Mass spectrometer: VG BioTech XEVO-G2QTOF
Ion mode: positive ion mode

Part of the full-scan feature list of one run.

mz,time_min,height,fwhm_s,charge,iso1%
347.199,10.41,2.7e2,342,-,-
153.008,10.41,2.3e2,249,-,-
1139.519,10.41,1.7e2,436,-,-
645.149,10.41,1.5e2,124,-,-
169.973,10.92,7.6e2,498,1,14
584.243,10.92,1.2e2,249,-,-
223.985,11.44,5.5e2,529,-,-
144.980,11.44,2.3e2,156,-,-
132.098,11.96,5.5e2,404,-,-
147.928,11.96,4.0e2,187,-,-
146.975,11.96,1.3e2,156,-,-
200.988,12.48,3.5e2,218,-,-
190.951,12.48,3.3e2,218,-,-
165.983,12.48,3.3e2,156,-,-
188.953,12.48,3.1e2,218,-,-
